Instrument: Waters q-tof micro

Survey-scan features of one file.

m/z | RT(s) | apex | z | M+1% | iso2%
551.499 | 510 | 2.1e3 | - | - | -
551.508 | 510 | 1.6e3 | - | - | -
1006.869 | 510 | 1.5e3 | - | - | -
1003.804 | 511 | 2.5e3 | 1 | 78 | -
722.509 | 511 | 1.9e3 | - | - | -
288.923 | 511 | 1.6e3 | - | - | -
1008.896 | 511 | 5.7e3 | - | - | -
1023.907 | 511 | 1.5e3 | - | - | -
886.810 | 511 | 1.8e3 | 1 | 79 | -
907.842 | 511 | 2.9e3 | - | - | -
962.824 | 512 | 4.2e3 | - | - | -
978.797 | 512 | 3.4e3 | 1 | 45 | -
1029.826 | 512 | 2.2e3 | 1 | 62 | 34
953.788 | 512 | 1.5e3 | - | - | -
987.836 | 512 | 3.6e3 | 1 | 78 | -
960.858 | 512 | 1.4e3 | - | - | -
961.822 | 512 | 6.7e3 | - | - | -
383.330 | 512 | 1.8e3 | 1 | 35 | -
963.831 | 512 | 1.7e3 | - | - | -
1010.908 | 512 | 2.5e3 | - | - | -
903.846 | 513 | 4.3e3 | - | - | -
970.879 | 513 | 2.2e3 | - | - | -
1039.865 | 513 | 1.6e3 | - | - | -
1036.931 | 513 | 1.6e3 | - | - | -
944.864 | 513 | 5.8e3 | - | - | -
589.555 | 513 | 3.0e3 | 1 | 45 | -
867.832 | 513 | 2.6e3 | - | - | -
871.783 | 513 | 2.4e3 | - | - | -
696.662 | 513 | 2.1e3 | 1 | 60 | -
921.855 | 513 | 1.8e3 | - | - | -
701.619 | 513 | 1.8e3 | 1 | 53 | -
894.840 | 513 | 4.3e3 | 1 | 26 | -
1034.908 | 513 | 3.7e3 | 1 | 78 | 37
890.843 | 513 | 3.4e3 | 1 | 40 | -
845.792 | 513 | 2.5e3 | 1 | 57 | 22
239.148 | 513 | 1.4e3 | - | - | -
923.804 | 513 | 4.7e3 | 1 | 58 | -
889.837 | 513 | 3.3e3 | - | - | -
939.777 | 513 | 3.1e3 | 1 | 52 | 28
722.676 | 513 | 1.9e3 | 1 | 68 | 27
918.848 | 514 | 1.2e4 | - | - | -
1013.850 | 514 | 3.1e3 | 1 | 59 | -
820.783 | 514 | 3.6e3 | - | - | -
888.837 | 514 | 3.3e3 | - | - | -
949.816 | 514 | 1.7e3 | - | - | -
858.742 | 514 | 6.8e3 | 1 | 43 | 16
749.697 | 514 | 2.6e3 | - | - | -
664.456 | 514 | 2.4e3 | - | - | -
936.798 | 514 | 1.5e3 | - | - | -
877.834 | 515 | 7.5e3 | - | - | -
819.779 | 515 | 5.9e3 | - | - | -
865.833 | 515 | 2.6e3 | - | - | -
749.713 | 515 | 1.7e3 | - | - | -
897.788 | 515 | 6.0e3 | 1 | 60 | -
754.655 | 515 | 2.0e3 | - | - | -
748.695 | 515 | 5.1e3 | - | - | -
753.653 | 515 | 2.4e3 | - | - | -
960.813 | 515 | 1.6e3 | - | - | -
913.765 | 515 | 3.6e3 | 1 | 53 | -
794.761 | 515 | 3.0e3 | 1 | 25 | -
839.821 | 515 | 2.8e3 | - | - | -
551.501 | 515 | 1.7e3 | - | - | -
867.779 | 516 | 5.8e3 | - | - | -
851.817 | 516 | 5.7e3 | - | - | -
831.719 | 516 | 8.7e3 | 1 | 51 | 29
793.763 | 516 | 6.5e3 | - | - | -
774.710 | 516 | 2.5e3 | 1 | 50 | -
872.785 | 516 | 1.9e3 | - | - | -
931.845 | 516 | 1.9e3 | - | - | -
890.850 | 516 | 1.9e3 | - | - | -
866.818 | 517 | 7.4e3 | - | - | -
940.864 | 517 | 1.7e3 | - | - | -
894.817 | 517 | 1.6e3 | - | - | -
871.772 | 517 | 2.7e3 | 1 | 83 | -
887.748 | 517 | 2.1e3 | 1 | 60 | 31
920.820 | 517 | 1.5e3 | - | - | -
935.791 | 517 | 2.3e3 | - | - | -
945.833 | 517 | 1.5e3 | - | - | -
1000.911 | 518 | 2.7e3 | - | - | -
990.854 | 518 | 2.6e3 | - | - | -
186.222 | 518 | 1.6e3 | - | - | -
1012.936 | 518 | 1.6e3 | - | - | -
941.871 | 518 | 1.4e3 | - | - | -
961.804 | 519 | 1.5e3 | - | - | -
963.836 | 519 | 9.3e3 | 1 | 63 | 25
987.910 | 519 | 1.7e3 | - | - | -
979.810 | 519 | 9.4e3 | 1 | 53 | 34
999.907 | 519 | 3.5e3 | - | - | -
940.851 | 519 | 1.9e3 | - | - | -
975.910 | 519 | 1.6e3 | - | - | -
1005.826 | 519 | 4.5e3 | - | - | -
989.850 | 519 | 3.6e3 | - | - | -
935.789 | 519 | 1.8e3 | - | - | -
984.896 | 519 | 1.0e4 | 1 | 83 | 40
960.887 | 520 | 8.2e3 | 1 | 34 | -
878.824 | 520 | 1.6e3 | - | - | -
914.851 | 520 | 3.4e3 | 1 | 73 | -
915.867 | 520 | 2.0e3 | 1 | 57 | -
1015.859 | 520 | 1.6e3 | - | - | -
973.891 | 520 | 7.0e3 | 1 | 59 | 22
